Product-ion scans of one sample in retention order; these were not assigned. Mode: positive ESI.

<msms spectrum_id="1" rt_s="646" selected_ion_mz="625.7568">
<mz>393.9699 477.9923 540.0074 541.0126 558.0191 622.0317 623.0342 624.0365</mz>
<RelativeIntensity>5 6 15 8 5 89 100 17</RelativeIntensity>
</msms>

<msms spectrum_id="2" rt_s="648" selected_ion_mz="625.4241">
<mz>540.0078 622.0315 623.0345</mz>
<RelativeIntensity>11 100 23</RelativeIntensity>
</msms>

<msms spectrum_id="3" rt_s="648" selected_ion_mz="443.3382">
<mz>159.1198 177.0248 179.0686 259.0377 315.0985 333.1119 344.1841 389.1685 441.3158 441.3693 443.3360</mz>
<RelativeIntensity>3 4 6 7 11 6 3 9 4 3 100</RelativeIntensity>
</msms>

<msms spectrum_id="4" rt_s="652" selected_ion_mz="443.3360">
<mz>179.0675 259.0388 294.0350 315.0966 333.1069 371.1691 389.1711 441.3193 443.3365</mz>
<RelativeIntensity>4 7 3 5 5 4 9 5 100</RelativeIntensity>
</msms>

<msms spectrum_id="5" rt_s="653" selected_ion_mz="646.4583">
<mz>87.0457 99.0820 115.0769 117.0928 155.0762 157.1226 174.0744 175.0698 175.1336 186.1249 203.0933 232.1146 249.0665 261.1369 337.1050 351.2265 371.2438 380.2526 389.2505 409.2682 409.7682 438.2881 438.7891 445.2762 447.2949 448.3031 467.3112 496.3319 496.8270 503.3215 505.3378 506.3419 525.8550 563.3782 621.4241</mz>
<RelativeIntensity>25 27 28 85 23 32 56 25 50 49 78 56 22 53 86 32 30 51 72 41 39 34 30 28 100 36 50 51 25 22 65 23 25 56 75</RelativeIntensity>
</msms>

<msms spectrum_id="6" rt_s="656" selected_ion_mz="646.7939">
<mz>99.0806 117.0912 155.0788 157.1045 174.0728 175.0697 175.1333 186.1251 203.0934 204.0932 232.1137 233.1128 233.1765 249.0634 261.1357 313.1985 331.2127 337.1058 342.2195 380.2499 389.2549 390.2523 409.2712 409.7713 438.2887 438.7927 447.2947 448.2981 467.3106 496.3332 505.3342 525.3515 539.2782 563.3782 621.4260 622.4246</mz>
<RelativeIntensity>26 77 31 22 77 41 49 33 64 29 60 33 41 26 45 38 28 59 22 51 73 26 58 33 60 31 100 23 37 30 61 28 23 64 64 22</RelativeIntensity>
</msms>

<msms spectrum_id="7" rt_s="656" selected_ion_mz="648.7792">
<mz>117.0915 155.0786 157.1035 174.0723 175.0721 175.1340 203.0940 209.0314 232.1146 247.0478 249.0627 261.1359 313.1997 331.2136 337.1054 365.1476 371.2422 380.2462 389.2526 409.2696 423.1897 429.2859 438.2910 438.7936 447.2969 467.3110 467.8153 481.2305 496.3341 505.3351 506.3443 525.3555 563.3779 621.4217 622.4253 648.7809</mz>
<RelativeIntensity>11 5 6 10 6 7 5 5 6 5 6 6 5 7 20 5 5 8 14 9 6 4 8 6 14 8 6 5 9 15 4 7 15 15 5 100</RelativeIntensity>
</msms>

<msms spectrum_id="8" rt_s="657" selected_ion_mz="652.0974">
<mz>117.0924 174.0731 175.0717 203.0936 204.0908 209.0324 232.1147 247.0454 249.0625 251.0609 261.1311 262.1338 305.0908 307.1053 309.0999 337.1051 338.1099 365.1459 389.2517 423.1914 447.2952 481.2336 505.3411 539.2748 563.3760 597.3160 621.4180 648.1129 648.4452 648.7790 649.1151 649.4498</mz>
<RelativeIntensity>5 11 6 10 5 9 8 5 14 5 5 5 4 7 4 24 8 8 5 7 5 7 9 6 8 5 10 8 79 100 54 21</RelativeIntensity>
</msms>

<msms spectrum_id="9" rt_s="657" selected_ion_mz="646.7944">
<mz>99.0809 117.0914 155.0791 157.1041 157.1231 174.0732 175.1325 186.1250 203.0928 204.0909 232.1152 233.1772 249.0654 261.1362 290.1578 313.1967 331.2114 337.1062 351.2270 371.2369 380.2472 389.2520 409.2688 438.2887 438.7871 447.2934 448.3000 467.3090 467.8123 496.3317 505.3368 525.3570 563.3779 583.3970 621.4203 622.4241</mz>
<RelativeIntensity>39 81 43 27 28 72 36 28 74 30 75 41 31 46 27 40 32 51 27 27 51 86 60 66 37 100 27 61 33 53 85 29 92 26 89 33</RelativeIntensity>
</msms>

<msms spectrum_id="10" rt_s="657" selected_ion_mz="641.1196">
<mz>99.0813 115.0772 117.0912 157.1043 157.1217 174.0719 175.1338 186.1248 203.0945 232.1146 233.1751 249.0628 313.1989 331.2106 342.2231 351.2290 371.2428 380.2483 389.2511 409.2696 409.7731 429.2853 438.2906 438.7841 447.2950 448.2970 467.3124 467.8110 496.3317 496.8364 505.3361 506.3423 525.3528 554.3766 563.3773 621.4218</mz>
<RelativeIntensity>22 24 64 26 31 25 43 42 31 30 39 19 37 22 22 23 28 70 56 73 28 20 77 34 100 36 61 30 40 32 72 21 35 20 55 42</RelativeIntensity>
</msms>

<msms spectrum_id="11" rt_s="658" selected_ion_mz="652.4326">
<mz>99.0823 117.0922 155.0795 174.0730 175.0719 175.1341 203.0928 209.0324 232.1135 233.1135 247.0480 249.0630 251.0573 261.1350 290.1541 305.0868 307.1065 309.1001 337.1056 338.1083 363.1311 365.1465 389.2525 423.1879 425.1873 447.2928 481.2345 505.3383 563.3749 597.3121 621.4223 622.4218 648.4415 648.7839 649.1151 649.4485</mz>
<RelativeIntensity>13 11 12 34 8 10 30 15 23 10 20 27 10 16 10 8 19 9 100 18 11 19 13 21 9 17 16 26 23 11 26 10 9 97 99 56</RelativeIntensity>
</msms>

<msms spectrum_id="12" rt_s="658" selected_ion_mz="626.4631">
<mz>117.0918 541.0095 623.0338 624.0358</mz>
<RelativeIntensity>6 10 100 25</RelativeIntensity>
</msms>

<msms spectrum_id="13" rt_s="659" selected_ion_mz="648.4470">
<mz>115.0769 117.0916 155.0796 174.0726 175.0679 175.1338 186.1238 203.0951 204.0917 232.1129 233.1099 247.0466 249.0637 251.0600 261.1356 262.1334 307.1058 313.1971 331.2106 337.1063 365.1477 371.2432 380.2492 389.2514 409.2706 438.2905 438.7928 447.2932 467.3118 496.3338 496.8358 505.3354 563.3785 564.3754 621.4210 648.4457</mz>
<RelativeIntensity>2 6 3 6 3 4 3 6 3 4 3 3 5 3 4 3 3 3 3 11 3 3 5 6 4 6 3 9 4 4 3 7 7 3 8 100</RelativeIntensity>
</msms>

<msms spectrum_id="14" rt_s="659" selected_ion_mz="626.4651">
<mz>117.0921 541.0090 623.0334 624.0350</mz>
<RelativeIntensity>5 12 100 26</RelativeIntensity>
</msms>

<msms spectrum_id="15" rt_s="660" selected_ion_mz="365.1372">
<mz>243.0980 365.1374</mz>
<RelativeIntensity>10 100</RelativeIntensity>
</msms>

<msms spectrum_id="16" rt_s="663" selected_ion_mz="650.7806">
<mz>174.0707 203.0936 209.0324 232.1143 249.0643 307.1037 337.1060 338.1089 365.1443 389.2512 447.2970 481.2341 505.3365 563.3771 621.4196 648.1128 648.4456 648.7791 649.1135</mz>
<RelativeIntensity>8 5 6 5 5 6 29 7 4 5 6 5 6 6 5 75 100 67 30</RelativeIntensity>
</msms>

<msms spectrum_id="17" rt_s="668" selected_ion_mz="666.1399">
<mz>99.0826 115.0758 117.0918 155.0804 157.1060 157.1224 174.0732 175.1334 203.0928 232.1117 233.1764 313.1978 365.1438 380.2457 389.2510 409.2706 409.7683 438.2894 438.7924 447.2964 467.3113 467.8140 496.3347 496.8306 503.3203 505.3402 506.3416 525.3555 525.8522 554.3741 561.3603 563.3815 564.3781 621.4221 622.4305 663.4644</mz>
<RelativeIntensity>30 34 54 18 19 31 44 46 55 25 25 26 35 38 75 43 30 66 24 100 39 19 42 18 19 74 20 19 21 19 18 41 19 48 21 25</RelativeIntensity>
</msms>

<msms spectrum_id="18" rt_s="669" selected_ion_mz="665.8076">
<mz>87.0452 99.0812 115.0755 117.0908 174.0724 175.1318 186.1248 203.0942 204.0913 232.1140 233.1745 261.1359 313.1995 365.1408 371.2462 380.2515 389.2518 409.2686 409.7669 429.2881 438.2852 438.7910 447.2928 448.2969 467.3108 467.8098 496.3354 505.3365 525.3602 525.8537 554.3753 563.3802 597.3206 621.4201 622.4269 663.4649</mz>
<RelativeIntensity>29 46 32 76 50 91 38 58 41 80 33 51 30 37 31 65 93 74 35 35 71 49 100 34 63 38 54 81 36 29 28 74 27 92 30 28</RelativeIntensity>
</msms>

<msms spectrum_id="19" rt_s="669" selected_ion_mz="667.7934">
<mz>115.0768 117.0921 157.1046 174.0717 175.1338 186.1237 203.0931 204.0907 233.1732 249.0630 261.1343 290.1539 313.2000 331.2135 342.2195 351.2256 365.1444 371.2405 380.2464 380.7485 389.2510 409.2703 409.7704 438.2874 438.7900 447.2942 448.2958 467.3118 496.3310 505.3348 506.3428 525.8599 554.3842 563.3826 621.4195 667.7938</mz>
<RelativeIntensity>3 7 3 4 4 4 5 3 2 3 4 2 4 3 2 4 3 3 7 3 8 7 4 6 3 7 2 5 5 8 3 3 3 8 8 100</RelativeIntensity>
</msms>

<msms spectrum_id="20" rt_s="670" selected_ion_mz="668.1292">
<mz>115.0767 117.0921 155.0813 174.0738 175.1337 186.1264 203.0935 204.0915 232.1137 249.0597 307.1023 313.2005 331.2098 351.2262 365.1434 371.2403 380.2465 380.7467 389.2518 409.2695 409.7690 438.2875 438.7926 447.2961 448.2935 467.3162 467.8106 496.3351 505.3364 506.3413 525.3500 554.3704 563.3773 564.3838 621.4183 668.1287</mz>
<RelativeIntensity>5 10 4 5 6 5 5 4 4 5 3 3 4 6 5 4 7 5 10 14 5 9 5 12 5 9 5 7 12 3 5 4 10 4 11 100</RelativeIntensity>
</msms>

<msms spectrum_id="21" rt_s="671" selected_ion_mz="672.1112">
<mz>117.0920 155.0793 157.1223 174.0735 175.0701 203.0912 209.0316 232.1140 233.1122 247.0451 249.0656 251.0598 261.1360 262.1361 290.1526 305.0900 307.1082 309.0966 365.1465 389.2492 423.1871 447.2916 481.2347 505.3312 539.2664 541.2707 563.3765 597.3186 621.4156 622.4290 655.3583 667.7973 668.1255 668.4625 668.7932 669.1291</mz>
<RelativeIntensity>12 21 10 39 18 19 24 35 16 13 28 16 32 13 15 14 18 10 22 11 23 18 11 24 12 13 22 20 37 11 18 16 22 100 64 15</RelativeIntensity>
</msms>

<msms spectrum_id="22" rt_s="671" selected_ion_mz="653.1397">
<mz>79.0665 81.0340 87.0458 99.0813 108.0861 115.0754 117.0919 137.1065 157.1238 166.1280 175.1330 177.1186 186.1224 195.1484 233.1755 291.2178 331.2163 337.1053 338.1076 339.1152 389.2531 429.2896 447.2947 448.3052 505.3299 545.3640 563.3787 564.3851 621.4211</mz>
<RelativeIntensity>4 5 11 11 28 15 29 23 21 16 19 5 7 8 18 9 7 100 18 4 9 8 17 4 16 4 12 5 11</RelativeIntensity>
</msms>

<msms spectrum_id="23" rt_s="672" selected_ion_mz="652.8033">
<mz>87.0448 99.0816 108.0864 115.0758 117.0908 137.1073 157.1236 166.1292 175.1339 177.1166 186.1232 195.1486 203.0938 215.1461 233.1742 291.2160 313.1988 331.2089 337.1068 338.1090 339.1194 371.2425 389.2524 429.2861 447.2908 505.3390 506.3351 563.3767 564.3784 621.4170</mz>
<RelativeIntensity>10 12 43 13 41 15 23 24 24 4 5 10 5 5 20 6 9 4 100 15 5 7 15 7 16 15 6 17 9 9</RelativeIntensity>
</msms>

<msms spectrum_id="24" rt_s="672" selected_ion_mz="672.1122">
<mz>99.0793 117.0933 155.0772 174.0732 203.0942 204.0927 207.0152 209.0330 232.1145 233.1132 233.1747 247.0466 249.0633 251.0588 261.1364 262.1350 290.1569 307.1066 365.1492 367.1424 447.2953 463.2211 481.2288 505.3312 539.2748 563.3792 597.3215 599.3082 621.4230 622.4219 655.3498 667.7772 668.1306 668.4612 668.7940 669.1334</mz>
<RelativeIntensity>11 13 12 45 29 14 12 33 38 13 11 18 31 15 24 15 11 31 25 12 19 11 19 15 25 18 25 15 39 15 19 11 25 100 75 41</RelativeIntensity>
</msms>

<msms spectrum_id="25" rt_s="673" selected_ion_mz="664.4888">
<mz>99.0800 117.0925 155.0790 157.1036 157.1246 174.0724 175.1333 186.1244 203.0939 232.1147 233.1748 313.1986 331.2069 351.2278 371.2419 380.2436 389.2504 390.2563 409.2702 409.7705 429.2836 438.2897 438.7947 447.2953 448.2989 467.3123 467.8124 496.3326 496.8342 505.3352 506.3400 525.3566 525.8564 554.3748 563.3804 621.4197</mz>
<RelativeIntensity>25 52 21 27 24 20 53 22 23 26 18 22 30 29 24 49 92 20 57 28 20 46 41 100 22 60 35 40 29 74 18 35 26 21 48 76</RelativeIntensity>
</msms>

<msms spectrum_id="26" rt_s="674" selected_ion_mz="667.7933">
<mz>115.0768 117.0914 155.0801 157.1058 157.1223 174.0729 175.1334 186.1254 203.0940 232.1144 233.1115 249.0627 261.1347 307.1049 313.2011 351.2240 365.1444 380.2484 389.2517 409.2690 409.7710 438.2925 438.7915 447.2957 448.2980 467.3118 467.8107 496.3334 496.8332 505.3385 525.3540 525.8552 563.3758 564.3856 621.4224 667.7941</mz>
<RelativeIntensity>3 6 2 2 3 4 4 2 3 4 2 3 3 3 3 3 2 6 7 6 4 6 3 9 2 5 2 4 4 8 3 2 6 2 7 100</RelativeIntensity>
</msms>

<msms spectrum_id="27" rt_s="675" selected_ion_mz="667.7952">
<mz>117.0923 157.1051 174.0716 175.1322 186.1247 204.0923 209.0333 232.1130 233.1757 249.0645 313.2003 331.2083 351.2266 371.2434 380.2449 389.2519 409.2686 409.7707 429.2840 438.2910 438.7938 447.2957 448.2950 467.3125 467.8130 481.2331 496.3319 496.8356 505.3358 506.3382 525.3548 563.3770 564.3802 621.4224 622.4276 667.7936</mz>
<RelativeIntensity>6 2 3 3 2 2 2 3 2 2 3 3 2 3 5 6 6 3 2 6 3 8 2 4 3 2 4 3 7 2 3 7 2 7 2 100</RelativeIntensity>
</msms>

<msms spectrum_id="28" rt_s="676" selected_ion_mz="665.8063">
<mz>99.0823 117.0913 155.0793 157.1043 174.0724 175.1340 186.1248 203.0933 232.1156 233.1127 233.1751 261.1342 313.1996 331.2095 351.2246 371.2419 380.2473 389.2535 390.2592 409.2672 409.7701 438.2879 438.7923 447.2920 448.2971 467.3107 467.8126 496.3303 496.8358 505.3360 525.3555 525.8596 563.3786 564.3857 621.4203 622.4207</mz>
<RelativeIntensity>26 53 26 29 24 47 37 21 29 20 19 29 38 29 24 27 29 60 21 60 18 59 36 100 28 52 40 61 30 67 41 23 71 23 77 23</RelativeIntensity>
</msms>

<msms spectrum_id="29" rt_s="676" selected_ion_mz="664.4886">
<mz>99.0814 115.0766 117.0921 157.1054 174.0724 175.1339 186.1237 203.0929 215.1465 232.1133 233.1755 261.1358 313.1999 331.2114 351.2259 380.2489 380.7473 389.2520 409.2695 409.7703 438.2920 438.7943 439.2954 447.2943 448.2982 467.3118 467.8146 496.3333 496.8362 505.3360 525.3527 525.8569 554.3740 563.3777 621.4194 622.4243</mz>
<RelativeIntensity>22 26 77 35 30 60 25 37 30 31 40 28 35 24 38 76 29 92 73 27 57 33 21 100 36 72 38 65 24 85 41 23 26 70 91 26</RelativeIntensity>
</msms>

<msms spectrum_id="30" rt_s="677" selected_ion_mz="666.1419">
<mz>99.0812 117.0915 157.1062 157.1220 174.0734 175.1338 186.1246 203.0936 232.1133 233.1752 249.0617 313.1995 331.2124 351.2237 371.2462 380.2479 380.7514 389.2532 409.2682 409.7712 438.2902 447.2954 448.2981 467.3112 467.8111 496.3326 496.8364 505.3362 506.3402 525.3524 554.3744 554.8751 563.3796 564.3851 621.4205 622.4220</mz>
<RelativeIntensity>35 70 28 28 34 50 43 43 32 36 26 34 25 27 38 56 35 89 75 28 81 100 28 48 27 54 29 93 28 34 29 24 79 28 83 26</RelativeIntensity>
</msms>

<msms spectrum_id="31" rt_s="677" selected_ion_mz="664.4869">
<mz>117.0920 157.1032 174.0730 175.1326 186.1243 204.0905 232.1142 233.1748 313.1990 331.2085 342.2200 351.2273 351.7287 371.2425 380.2480 380.7489 389.2520 409.2661 409.7716 429.2850 438.2921 438.7906 439.2912 447.2932 448.3005 467.3114 467.8120 496.3321 496.8324 505.3361 506.3383 525.3545 563.3782 564.3857 621.4218 622.4189</mz>
<RelativeIntensity>61 27 31 46 31 19 25 26 26 24 23 33 21 33 56 28 89 50 21 23 53 33 23 100 24 58 32 49 29 76 21 33 80 20 83 22</RelativeIntensity>
</msms>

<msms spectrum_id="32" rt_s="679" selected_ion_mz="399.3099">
<mz>115.9629 116.9735 147.1189 191.1395 248.0700 250.0664 264.1039 352.6798 353.1830 353.6794 399.3087</mz>
<RelativeIntensity>9 6 4 4 3 6 8 22 9 4 100</RelativeIntensity>
</msms>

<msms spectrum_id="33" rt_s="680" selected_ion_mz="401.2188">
<mz>115.9639 117.9597 133.9770 163.0769 264.1023 271.1060 345.6616 352.6817 353.1846 353.6817 354.1785 399.2498 399.3092</mz>
<RelativeIntensity>9 8 5 9 11 9 4 31 14 9 8 6 100</RelativeIntensity>
</msms>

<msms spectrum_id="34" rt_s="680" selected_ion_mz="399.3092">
<mz>115.9629 116.9711 117.9634 133.9772 147.1197 191.1422 248.0723 264.1053 344.6629 352.6755 353.1815 353.6756 397.2942 399.3094</mz>
<RelativeIntensity>7 3 3 4 5 3 7 4 3 11 6 5 4 100</RelativeIntensity>
</msms>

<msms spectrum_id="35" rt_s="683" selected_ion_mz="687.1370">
<mz>99.0824 117.0933 174.0713 203.0963 232.1123 247.0463 249.0627 261.1320 389.2491 408.2628 409.2697 409.7679 423.1877 438.2907 445.2795 447.2917 467.3118 481.2304 495.3269 496.3394 496.8356 505.3398 506.3454 525.3530 525.8586 554.3704 562.3608 563.3915 582.3798 621.4156 622.4190 677.4525 679.4636 680.4720 685.4449 687.1401</mz>
<RelativeIntensity>5 6 6 3 3 3 3 4 8 3 13 3 4 12 4 14 8 3 4 6 6 5 5 4 4 4 4 4 3 8 3 3 9 3 7 100</RelativeIntensity>
</msms>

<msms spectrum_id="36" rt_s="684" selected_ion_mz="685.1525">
<mz>99.0827 117.0919 174.0706 175.1330 186.1248 203.0943 215.1467 232.1142 233.1772 244.1628 331.2161 380.2477 387.2378 389.2500 408.2594 409.2712 409.7733 437.2765 438.2931 438.7895 447.2954 467.3119 467.8141 487.3308 496.3300 496.8304 505.3329 525.3547 554.3710 561.3563 563.3779 564.3833 583.4008 621.4227 679.4607 680.4724</mz>
<RelativeIntensity>29 78 32 66 54 35 29 56 44 27 29 72 28 74 35 97 30 27 77 35 83 67 62 27 40 34 61 47 35 34 65 33 48 79 100 27</RelativeIntensity>
</msms>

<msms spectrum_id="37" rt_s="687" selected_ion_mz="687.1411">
<mz>99.0819 117.0915 157.1219 174.0720 175.1328 186.1244 203.0914 232.1137 233.1741 244.1674 313.1999 331.2091 371.2430 380.2469 380.7506 389.2520 409.2679 409.7781 438.2903 438.7917 447.2959 448.2971 467.3123 467.8098 496.3311 505.3347 525.3528 525.8492 554.3724 554.8737 563.3761 621.4212 622.4252 679.4619 680.4666 687.1401</mz>
<RelativeIntensity>3 3 2 2 5 3 3 3 3 2 4 3 3 5 3 8 7 2 6 3 8 2 6 3 5 6 4 2 3 2 8 8 2 7 3 100</RelativeIntensity>
</msms>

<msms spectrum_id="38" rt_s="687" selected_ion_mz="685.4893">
<mz>99.0811 117.0903 157.1040 157.1227 174.0735 175.1337 186.1246 203.0926 232.1152 233.1744 273.1881 313.2023 331.2073 342.2220 351.2252 371.2387 380.2481 380.7483 389.2538 409.2668 409.7706 438.2873 438.7900 447.2953 448.2951 467.3121 467.8112 496.3304 496.8383 505.3364 525.3527 554.3796 563.3764 621.4206 679.4624 680.4626</mz>
<RelativeIntensity>35 78 35 27 22 52 31 22 22 28 23 21 41 22 41 27 54 33 66 54 35 61 42 100 23 55 28 42 32 62 44 23 54 49 91 31</RelativeIntensity>
</msms>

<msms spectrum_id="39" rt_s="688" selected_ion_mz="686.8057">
<mz>99.0828 117.0916 174.0714 175.1326 203.0930 232.1140 233.1739 249.0606 261.1360 313.1985 331.2121 351.2246 371.2376 380.2502 389.2512 409.2671 409.7711 438.2929 447.2940 467.3099 467.8110 496.3309 496.8274 505.3346 506.3374 525.3530 525.8544 554.3766 563.3810 564.3809 583.8933 621.4214 622.4252 679.4623 680.4675 686.8043</mz>
<RelativeIntensity>3 10 3 5 3 3 3 2 3 4 3 3 4 5 8 8 4 7 11 11 3 7 3 8 3 5 2 4 7 3 3 9 4 9 2 100</RelativeIntensity>
</msms>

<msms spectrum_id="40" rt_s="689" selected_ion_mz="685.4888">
<mz>99.0814 117.0914 155.0779 157.1048 157.1221 175.1325 186.1251 232.1143 233.1753 313.1976 331.2102 351.2233 371.2421 380.2477 389.2518 409.2691 409.7708 429.2832 438.2880 438.7910 447.2938 467.3109 467.8156 496.3368 496.8330 505.3375 506.3409 525.3530 525.8558 554.3761 563.3784 564.3836 621.4218 622.4248 679.4617 680.4644</mz>
<RelativeIntensity>27 75 24 37 22 52 37 27 31 29 25 34 46 75 100 81 25 26 79 57 100 84 33 60 26 96 26 49 37 28 80 27 95 22 98 32</RelativeIntensity>
</msms>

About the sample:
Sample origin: Homo sapiens
Acquired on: maXis
Preparation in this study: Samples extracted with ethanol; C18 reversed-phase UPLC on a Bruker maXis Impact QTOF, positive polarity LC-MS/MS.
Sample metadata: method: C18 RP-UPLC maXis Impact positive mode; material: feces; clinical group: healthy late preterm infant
